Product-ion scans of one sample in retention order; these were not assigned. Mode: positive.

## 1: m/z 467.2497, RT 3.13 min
mz                    Relative intensity
86.0959               13
93.0479               11
106.0497              13
109.0574              11
120.0822              14
127.0844              12
129.0708              13
129.1205              13
151.0623              13
157.0849              12
167.0185              12
173.1284              12
175.0904              12
191.0933              12
204.0335              11
221.1063              15
222.9397              12
244.9743              11
252.1675              27
270.2090              12
276.0005              11
296.1513              14
296.9101              16
306.2268              12
319.1262              13
319.2505              12
320.1993              13
326.0739              13
334.8912              11
347.9667              13
362.2049              18
379.2699              12
380.2196              13
406.3230              15
425.2419              29
467.2472              100

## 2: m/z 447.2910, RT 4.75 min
mz                    Relative intensity
83.0505               16
91.9621               9
115.0328              12
116.0542              11
137.0823              16
140.0023              8
165.0235              8
172.9509              11
186.9233              9
195.9410              8
211.0179              9
212.1022              7
221.0179              7
240.9436              12
256.9051              14
258.8459              10
260.8871              7
268.9985              10
276.8271              11
281.0701              11
294.0369              8
308.9570              10
312.9706              10
319.1976              8
336.8771              7
337.2092              10
343.8745              14
372.9897              9
385.1418              8
388.0654              9
389.2528              13
393.2082              8
407.1655              10
407.3259              9
409.0730              8
447.2906              100

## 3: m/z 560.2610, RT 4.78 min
mz                    Relative intensity
132.0463              18
144.9061              19
167.0803              12
169.0129              15
183.1162              15
187.1135              17
247.0416              10
260.8452              11
267.1107              14
271.0890              25
294.9987              10
318.1825              13
318.9595              15
319.2045              15
328.9161              12
337.1068              14
338.2575              11
346.8184              12
381.0020              11
401.6607              12
410.0382              11
425.0422              16
430.9559              13
435.2168              15
456.2283              11
456.9971              12
464.2798              11
464.8453              13
465.0082              18
465.0597              11
470.9511              18
498.3075              15
552.1982              11
554.2462              14
557.2612              12
560.2659              100

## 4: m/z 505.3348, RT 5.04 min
mz                    Relative intensity
118.0086              7
167.0261              10
188.9667              6
214.9337              8
243.0024              10
266.0263              6
267.0323              8
287.1136              5
298.8242              6
309.2114              13
317.9303              6
318.0650              8
318.1288              8
322.1300              9
331.0966              9
332.0305              6
336.1945              7
340.9714              7
344.8291              7
353.7563              7
353.9171              7
362.2261              6
365.1983              8
368.4039              7
368.8542              9
369.1979              12
391.1328              8
411.1654              6
411.1976              7
426.9493              6
428.5116              11
431.0707              7
442.9720              9
472.0467              7
503.3380              6
505.3338              100

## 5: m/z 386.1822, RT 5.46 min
mz                    Relative intensity
50.9622               10
95.0876               9
131.0179              7
135.1131              4
140.0678              9
152.1194              6
161.0963              6
182.0307              9
197.0440              9
215.1290              12
217.1561              39
223.1443              9
233.1893              100
233.2422              4
234.1937              9
248.9162              11
253.9024              8
256.0608              8
256.9363              6
262.1305              10
270.7253              11
292.8954              6
311.2245              4
327.0111              6
340.2046              7
353.0798              8
384.2091              6

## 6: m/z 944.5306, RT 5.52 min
mz                    Relative intensity
129.0559              10
141.0189              10
145.1000              12
147.0670              15
159.0301              13
163.0612              13
175.1471              21
177.0421              11
193.1527              11
195.1737              9
203.1779              9
207.1747              9
215.1792              15
217.1962              12
219.1750              12
221.1856              10
255.0893              14
305.0896              24
309.1281              11
339.0906              11
383.3267              17
405.3481              15
423.3606              86
424.3654              51
425.3729              14
430.9311              9
441.3713              100
442.3746              31
443.3778              10
581.3859              12
599.3934              19
600.3923              19
605.4308              12
617.3967              12
618.4036              9
635.4102              8

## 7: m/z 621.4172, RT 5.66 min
mz                    Relative intensity
120.0779              7
134.9932              9
165.0923              9
178.0356              14
199.1033              10
216.9759              7
231.9723              14
255.1840              9
287.0433              10
298.8658              8
309.2153              11
318.0122              5
333.2382              7
351.1146              6
356.9456              15
384.0070              7
413.3413              9
425.1486              7
432.8974              6
441.0292              7
481.6838              4
482.7489              6
491.1843              8
498.0899              9
498.9953              6
502.9952              9
511.7533              8
514.5587              10
522.2164              6
531.1533              7
554.2891              7
564.0038              8
601.4517              9
615.5392              10
618.0670              9
621.4173              100

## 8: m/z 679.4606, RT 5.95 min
mz                    Relative intensity
83.0613               13
118.9999              8
129.1071              16
131.0000              16
164.9213              12
169.0155              24
176.0730              16
228.9607              8
250.0092              8
296.1026              9
320.9756              9
343.0822              10
356.7167              8
360.8434              10
383.2480              10
398.8808              10
422.7953              7
429.1750              7
430.8362              10
438.7280              12
441.6642              10
454.1163              10
478.9090              11
504.3428              8
516.8476              12
542.9927              12
551.9601              12
558.1795              8
560.9774              15
571.0268              9
584.1788              10
595.0293              15
619.1252              12
634.2579              9
644.2443              9
679.4559              100

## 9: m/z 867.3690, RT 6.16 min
mz                    Relative intensity
205.0312              7
211.0608              6
221.0115              5
235.8512              8
259.7287              7
315.1575              5
381.9176              7
386.1949              5
389.0323              6
408.2282              5
427.2286              5
429.1660              6
437.1993              5
440.2316              7
446.8251              5
453.0824              5
453.1667              100
454.1697              26
455.1614              22
455.2642              5
500.5500              6
548.3131              5
595.9839              8
596.8043              5
603.3439              5
614.9764              6
660.5001              5
681.3110              5
732.1665              5
741.0770              6
761.0009              6
768.9068              5
803.1008              5
813.0460              6
818.0416              6
828.1644              5

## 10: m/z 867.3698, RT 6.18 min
mz                    Relative intensity
183.8485              2
184.2179              2
191.0714              3
218.9113              3
241.1316              2
262.3176              3
303.0177              3
321.7595              3
339.2598              3
367.3063              2
378.8862              2
437.1895              3
437.2634              2
450.9109              2
453.1673              100
453.2440              2
454.1682              27
455.1680              11
455.2478              2
456.1692              5
456.4149              2
457.8302              3
471.1666              3
482.0635              2
492.2378              2
508.1129              2
565.7991              2
572.1861              2
644.9656              3
660.0974              2
664.9222              3
676.7328              3
716.9075              2
722.8597              2
739.2360              2
843.0422              2

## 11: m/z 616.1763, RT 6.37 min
mz                    Relative intensity
142.9407              1
287.9528              1
302.0213              2
308.7779              1
317.0729              1
319.1292              1
337.2776              1
386.0424              2
391.8562              1
419.0870              1
473.0748              1
481.7833              2
498.1435              2
542.1424              1
543.1364              4
544.1593              2
544.2289              1
548.0381              1
554.9938              1
555.0266              1
555.1605              3
555.8043              1
556.1746              3
556.4090              1
556.9624              1
557.1626              44
558.1650              15
559.1616              3
559.2786              1
574.1553              1
602.1461              1
605.6749              2
612.0956              2
614.1185              2
614.1774              13
616.1758              100

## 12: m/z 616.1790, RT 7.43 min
mz                    Relative intensity
147.0749              18
214.9982              17
216.1043              15
230.0840              13
247.2041              19
258.1522              18
262.1439              13
263.0490              15
291.2347              12
293.1171              12
299.6775              13
301.1331              15
313.1744              14
313.9699              17
319.2198              21
335.1971              13
335.2516              12
336.1257              13
338.2611              12
384.8802              14
413.2687              12
418.7787              14
454.1802              13
472.9462              13
487.2783              20
495.2494              13
498.1493              12
517.1730              12
520.2787              13
556.2509              17
557.1602              30
557.2452              15
577.0657              13
613.2778              12
614.2973              13
616.1757              100

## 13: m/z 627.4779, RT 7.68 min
mz                    Relative intensity
47.0268               4
98.9843               6
158.0932              5
158.1807              7
169.0207              5
220.8966              4
242.2194              4
263.2006              4
275.0966              5
276.0436              5
278.9178              6
279.1270              6
301.1659              5
323.2591              11
324.0135              4
324.2553              7
325.2346              100
326.2341              21
327.2400              9
329.1989              8
333.0968              5
342.1769              5
347.2183              4
361.2513              5
375.2411              6
385.2157              4
397.2705              7
449.1820              5
459.2180              5
471.1840              4
472.2634              5
485.1192              6
510.3873              4
555.1965              4
616.0771              5
625.3531              6

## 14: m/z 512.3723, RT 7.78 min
mz                    Relative intensity
97.1026               9
112.0268              27
114.0233              9
121.0317              9
181.9479              7
202.0990              8
202.1216              7
217.1693              9
223.0523              8
230.1364              100
230.9713              11
231.1344              10
233.1850              7
273.1154              7
275.1922              8
276.2088              7
286.6997              8
287.1208              7
311.1950              7
324.1924              7
341.2997              10
348.2390              46
348.6501              11
348.7422              38
349.2366              8
349.7416              8
350.2369              9
351.2405              7
368.2213              13
368.7556              11
369.2520              8
385.2192              19
408.3132              7
427.9076              8
479.2179              7
509.3101              8

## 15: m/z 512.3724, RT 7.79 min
mz                    Relative intensity
112.0299              47
121.0316              14
135.1340              15
140.0703              12
148.9029              12
177.1136              10
181.9495              16
182.0416              9
223.0496              19
223.0762              11
230.1341              69
230.1712              13
231.1398              23
237.2262              11
242.2935              11
248.2551              11
255.1711              14
293.1814              17
297.8355              13
301.2726              10
311.1882              25
312.1863              13
329.2052              13
330.1968              10
341.3079              16
347.8405              10
348.2411              100
348.3449              15
348.7421              64
349.7603              10
351.1442              10
367.2070              10
385.2213              14
391.2313              11
402.2899              15
458.3660              11

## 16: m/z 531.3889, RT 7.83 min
mz                    Relative intensity
120.9703              6
175.1377              12
178.0885              6
185.0851              10
207.0572              6
230.1320              9
241.1499              5
243.2877              7
297.2424              6
311.1954              6
321.2603              5
339.9703              7
349.1653              9
351.2504              8
354.2465              6
355.2012              4
421.1696              5
455.0737              6
467.1664              5
491.3073              5
494.3257              6
527.2569              5
531.3873              100

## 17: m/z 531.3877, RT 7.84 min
mz                    Relative intensity
134.0894              14
140.9634              7
198.9687              7
236.9702              8
243.7687              11
250.9845              14
274.1182              7
277.0155              10
288.1457              16
297.2460              9
327.1267              7
335.2043              8
348.7349              12
351.2413              10
387.2432              7
416.0455              11
424.3252              9
452.1697              10
472.1855              7
511.3038              12
531.3860              100

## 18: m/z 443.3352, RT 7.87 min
mz                    Relative intensity
101.0578              11
115.0733              12
116.0691              6
147.1232              10
148.1787              8
152.9987              7
179.1434              15
204.0678              10
243.0028              6
251.1736              14
275.1560              8
332.9844              8
341.1996              8
346.2597              10
348.0968              7
351.2452              11
354.1459              10
384.1475              8
397.2944              7
427.3157              11
439.6821              6
440.2032              5
441.2048              9
441.3092              14
443.3346              100

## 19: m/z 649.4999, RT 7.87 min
mz                    Relative intensity
97.1026               6
115.0754              6
172.9769              5
177.1086              5
184.0771              10
221.0829              4
237.2274              4
253.7414              4
280.2042              6
311.1795              4
319.2272              5
319.2579              4
320.2318              4
321.0540              5
321.1003              4
321.1820              5
321.2408              100
321.9020              5
322.2426              21
323.2061              4
323.2401              9
324.0672              5
325.1739              5
325.2062              7
327.0621              4
329.2082              4
337.1908              5
351.2516              17
351.3235              5
352.3040              4
403.2319              4
414.2352              5
463.3038              5
533.1208              4
550.8679              5
647.4297              4

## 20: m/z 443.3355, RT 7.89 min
mz                    Relative intensity
79.0545               10
113.0585              8
114.0965              10
141.0060              11
155.0042              9
219.2541              9
263.9331              7
285.2511              10
294.1730              7
311.2075              5
320.9756              7
327.1591              9
346.0895              7
346.1635              7
358.8599              9
361.3042              6
399.2365              8
440.6704              4
443.3313              100

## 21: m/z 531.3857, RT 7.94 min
mz                    Relative intensity
115.0754              16
117.0952              15
133.0648              17
164.9673              18
171.0194              12
226.9260              8
227.1416              9
231.2162              8
234.8637              15
250.9563              15
259.0762              8
272.1866              9
291.2314              9
330.8843              10
333.2276              7
355.2054              10
370.9769              8
401.2148              15
421.3090              8
487.0084              16
487.3242              11
494.0967              7
499.1734              10
513.7162              8
516.3102              11
528.3765              11
529.2771              8
529.3942              11
531.3857              100

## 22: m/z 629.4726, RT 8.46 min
mz                    Relative intensity
45.9332               10
88.0510               11
123.1138              8
177.1165              11
205.0031              11
235.1988              7
242.8448              7
248.0706              6
281.0466              7
294.7564              10
295.1285              8
298.1928              12
299.1976              100
299.2620              9
300.1963              16
301.1004              8
301.1349              7
301.2005              8
303.2913              7
341.1813              7
349.2809              9
353.2717              15
354.2880              7
368.1909              7
371.1873              7
373.2144              9
373.2697              7
489.0854              12
528.1068              7
571.3784              6
582.2490              7
586.4488              9
610.2788              8
613.2583              7
626.3180              10
627.2635              6

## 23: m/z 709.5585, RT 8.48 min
mz                    Relative intensity
85.9650               2
95.0877               1
130.8565              1
169.0774              1
177.0264              2
184.0733              9
185.0805              1
198.0024              1
218.0664              1
219.1392              1
231.0164              1
244.1474              1
261.1212              1
313.1917              2
333.2852              1
337.1795              1
343.7265              1
349.2707              1
353.2660              100
353.3363              3
353.3679              2
354.2702              17
355.2678              4
356.3936              1
363.2638              1
374.2225              1
377.2645              3
378.3320              4
379.2235              1
379.2824              79
379.3372              5
380.2862              23
381.2853              5
385.2076              1
707.4435              2
707.5364              1

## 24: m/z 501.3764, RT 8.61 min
mz                    Relative intensity
142.9459              10
179.0345              13
196.0691              8
217.1958              8
237.1664              10
247.2481              13
270.2324              10
270.2814              13
332.1908              8
336.2099              10
340.2276              5
341.2146              8
343.1451              8
346.2230              8
352.2260              9
356.1916              11
376.2563              6
377.3329              7
381.2896              11
386.3249              7
393.1887              12
399.2425              10
433.1420              7
457.2786              6
459.0013              6
459.3846              6
473.3445              11
499.3335              9
499.3735              7
501.3770              100

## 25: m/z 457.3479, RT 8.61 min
mz                    Relative intensity
137.0544              5
137.1056              8
189.0137              8
217.1226              7
221.2309              10
227.0639              7
232.2179              6
256.1442              9
265.2559              9
270.2063              10
283.1168              7
283.1603              9
308.1819              4
310.3178              9
339.2852              7
343.1377              8
371.2375              7
379.2816              9
414.2315              5
439.3199              5
451.3295              12
455.1806              7
457.3499              100

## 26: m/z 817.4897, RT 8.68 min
mz                    Relative intensity
120.9682              9
138.9762              8
184.0753              18
207.0974              8
282.2876              7
283.2904              9
313.1110              7
315.3203              8
323.1695              10
365.2557              8
373.1775              7
374.1804              7
379.0062              7
379.2822              100
379.3469              18
380.2861              16
387.1570              7
389.1799              13
413.2200              8
414.1363              8
415.1902              20
416.2021              7
418.2012              7
431.1841              9
445.2025              23
447.1914              7
461.2734              7
462.2089              8
463.2225              7
463.2864              8
465.1538              7
588.3467              7
632.9717              8
654.6271              7
680.4613              6
696.4420              7

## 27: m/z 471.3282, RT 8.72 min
mz                    Relative intensity
115.0773              12
139.0744              12
156.0501              10
165.0869              14
251.0470              22
266.9868              9
287.1641              6
307.1096              26
307.1490              17
330.1315              9
336.9894              12
348.1703              10
363.1693              20
377.2044              8
381.1759              7
398.2967              8
405.3255              10
407.2888              9
423.3056              10
424.2017              14
425.9927              6
429.2978              6
433.2939              12
436.4526              6
451.3156              12
453.3406              8
467.4281              5
469.3770              8
471.3274              100

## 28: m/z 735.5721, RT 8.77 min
mz                    Relative intensity
63.0197               13
117.0886              13
143.0053              12
162.0240              14
162.8854              15
164.0061              13
174.0689              9
184.0733              100
184.1050              13
185.0775              16
200.8632              10
264.2692              9
304.9310              9
311.1235              11
314.8724              11
340.3741              8
343.2259              8
344.0034              11
367.2837              10
379.2812              42
380.2837              23
398.1349              13
409.1935              9
419.2713              8
427.2542              9
433.2411              10
451.2658              10
557.5599              12
560.3798              11
572.3815              11
598.5307              10
599.5135              9
643.1047              11
699.0270              8
733.4542              9
733.6391              13

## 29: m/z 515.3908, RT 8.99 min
mz                    Relative intensity
89.0067               11
89.0555               13
95.0916               9
97.1104               13
121.1060              11
127.1495              9
143.0123              10
151.1454              12
160.1418              11
165.1664              11
221.0887              15
239.2283              14
245.1891              8
245.2234              11
249.1236              11
256.2606              19
257.2461              13
258.2480              12
262.8652              9
271.0333              8
275.2515              14
275.2779              8
280.2761              10
284.2649              14
285.2712              10
300.1973              11
318.7961              12
347.2442              9
364.1776              13
399.2738              10
407.2494              12
410.8718              9
469.3217              9
500.9066              10
513.4996              11
515.3920              100

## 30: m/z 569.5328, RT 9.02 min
mz                    Relative intensity
79.0527               7
93.0748               7
95.0122               6
95.0897               6
97.0497               5
99.0654               6
99.1148               5
100.0690              7
111.0634              7
113.0796              6
117.0725              6
121.0688              7
125.1068              6
129.0723              6
131.0893              5
148.0891              6
159.1221              5
199.1454              6
239.2370              10
245.2233              5
250.1726              6
281.2565              5
282.3076              6
294.0877              6
299.2440              9
311.2881              5
317.2492              8
381.1920              6
387.3409              6
390.0215              5
392.9595              6
406.1629              5
551.2362              6
552.5278              12
553.4993              7
569.5347              100

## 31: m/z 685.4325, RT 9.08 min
mz                    Relative intensity
117.0905              10
120.9702              11
142.9835              10
144.0766              15
171.0941              13
177.1743              11
184.0729              19
184.0962              13
203.1313              10
233.1723              10
234.9088              12
244.0911              11
250.1784              12
256.1021              14
266.1656              9
268.9978              9
298.1338              9
301.2150              15
307.2778              9
327.2265              10
329.2269              12
339.1970              10
355.2495              14
357.2567              11
366.2435              9
371.1635              10
417.2173              12
483.2811              10
559.8467              10
575.3277              11
584.4706              10
585.4129              10
668.7504              9
678.6205              10
683.2860              10
685.4332              100

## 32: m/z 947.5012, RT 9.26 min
mz                    Relative intensity
184.0775              12
203.1259              12
214.0983              16
224.0184              12
228.1310              12
256.9556              12
260.1231              13
264.8508              12
285.2039              16
288.1049              12
337.2756              24
338.3083              16
341.7172              16
360.7411              14
381.3074              13
393.1445              13
473.4214              14
486.7138              13
505.0925              12
531.2604              13
545.3617              12
554.8307              12
586.7851              14
594.2411              20
603.0612              13
612.3177              17
657.9333              13
668.6279              13
711.0432              12
790.6944              13
804.5328              12
823.3154              13
857.8936              12
868.6694              15
922.0115              23
947.5032              100

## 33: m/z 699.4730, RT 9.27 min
mz                    Relative intensity
117.0889              11
118.0931              13
160.1443              9
170.9567              9
184.0734              100
198.1173              11
215.1463              11
233.1894              9
237.1907              10
261.1760              9
263.1813              9
297.2393              9
302.8068              18
306.2723              9
314.1990              8
336.8478              10
337.2237              8
381.2938              9
387.1690              10
389.8136              16
403.0403              11
403.3157              10
414.6682              10
417.0802              8
447.2799              10
475.2229              10
513.3062              10
522.6438              9
540.8595              8
561.5943              9
595.0875              9
679.1348              10
691.8859              12
696.0751              8
697.4814              9
699.4777              49

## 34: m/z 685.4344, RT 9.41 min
mz                    Relative intensity
114.9620              7
115.0750              8
140.0652              6
144.0614              8
162.0486              7
164.9156              7
168.0678              6
175.1478              9
184.0758              5
186.0701              7
189.0757              8
233.0476              9
233.1811              7
264.2686              15
283.0352              5
290.2541              6
292.9663              6
301.2925              9
318.2949              5
325.1655              7
378.2778              6
422.1115              8
429.2764              6
461.2762              7
495.3946              6
504.5061              6
526.9634              5
530.6707              6
636.4753              6
646.6407              6
665.4559              7
666.6321              9
680.4539              7
682.5712              6
683.1114              6
685.4313              100

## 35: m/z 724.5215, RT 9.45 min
mz                    Relative intensity
80.9729               7
81.0713               7
97.0632               5
113.8606              7
144.0622              6
147.1154              6
148.1201              5
159.1116              5
184.0723              25
185.0872              10
186.0729              6
191.8135              7
213.1100              5
215.1469              8
216.9255              7
233.1660              11
243.1291              5
266.2854              5
271.2093              6
280.2731              5
285.6936              6
299.1985              5
309.9420              7
348.2255              6
361.2715              6
461.0075              6
495.2609              8
551.3463              7
607.4173              7
667.4889              5
674.3287              6
681.2530              7
685.4326              100
686.4385              29
687.4337              8
722.4998              5

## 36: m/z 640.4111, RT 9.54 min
mz                    Relative intensity
87.0452               79
117.0932              28
126.0539              22
133.0835              28
145.0861              21
155.0715              30
157.1205              23
197.1231              20
200.1179              18
203.1298              44
250.1861              17
262.1716              31
265.2856              19
279.1877              25
319.2198              17
357.1986              24
359.2076              20
374.2498              22
375.3632              24
385.3145              22
399.2436              21
417.2557              19
433.3623              18
462.7534              20
489.0605              18
506.7848              20
521.2467              17
585.4161              19
593.3837              19
607.6612              23
617.2689              30
622.8573              19
631.3646              24
637.9398              18
638.3867              21
640.4081              100

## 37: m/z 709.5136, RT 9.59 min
mz                    Relative intensity
117.0906              16
166.0616              13
168.0630              14
173.1205              21
175.1286              12
184.0737              100
185.0741              14
186.0787              17
199.1817              15
213.1104              16
272.2747              17
361.3037              14
371.7577              18
375.3268              14
381.0287              13
407.2249              12
427.3192              12
429.2816              13
454.0903              13
495.2817              44
496.2686              20
497.2540              13
506.4514              16
529.8525              13
551.3253              67
557.0616              14
607.3889              45
607.4919              15
608.3950              40
609.3865              12
609.4631              16
654.4553              12
663.4480              55
664.4617              38
664.5681              15
665.4485              17

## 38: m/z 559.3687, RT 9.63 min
mz                    Relative intensity
123.0826              13
134.0915              10
157.1221              11
162.0489              7
184.8954              13
195.1094              11
218.9271              7
233.0752              8
249.7259              7
270.9772              7
274.2296              9
301.8004              9
324.8041              7
324.8507              9
342.7686              7
355.1596              11
357.2643              7
376.1319              10
376.2707              7
389.2008              7
419.1848              9
429.3513              10
437.3334              8
440.7113              8
441.8554              11
442.8672              7
460.2657              8
483.3860              7
487.3275              10
487.8893              10
488.8250              7
501.2929              10
543.1862              10
557.2131              12
557.3646              12
559.3711              100

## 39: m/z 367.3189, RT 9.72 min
mz                    Relative intensity
62.0436               25
95.0956               37
97.0655               45
112.1010              21
121.0974              22
125.0024              28
135.1194              34
139.0326              34
142.9530              25
149.0196              35
166.1634              37
168.7883              25
182.0982              27
183.1862              29
184.0671              27
192.7763              20
193.0606              18
209.1308              29
251.2052              30
272.2125              21
299.0861              25
324.3261              100
325.3300              20
341.1448              28
349.3258              22
367.3148              25

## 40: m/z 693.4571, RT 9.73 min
mz                    Relative intensity
115.0755              10
183.1028              11
184.0742              15
204.0906              10
209.0762              10
233.1669              7
255.2319              9
279.1306              8
285.8325              12
309.9816              7
351.1783              8
353.2675              8
367.3178              9
385.7468              8
405.7708              8
433.2412              10
437.2111              16
438.2122              8
448.0709              10
457.0740              8
505.3438              10
506.3618              10
520.3415              9
526.3043              7
551.3168              9
551.5402              9
596.5338              11
607.3776              13
609.3857              7
655.3570              8
663.4792              7
664.5178              8
691.3638              9
691.4626              13
691.5468              8
693.4553              100

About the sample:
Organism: Mus musculus
Mass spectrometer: maXis
Preparation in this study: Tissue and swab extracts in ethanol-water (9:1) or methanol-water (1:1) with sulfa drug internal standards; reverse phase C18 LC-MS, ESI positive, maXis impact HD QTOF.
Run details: extract: ethanol-water (9:1); method: extraction ethanol-water (9:1); C18 positive ESI; health: healthy; sex: female; genotype: specific pathogen free
Dataset: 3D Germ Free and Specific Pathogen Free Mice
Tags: mouse
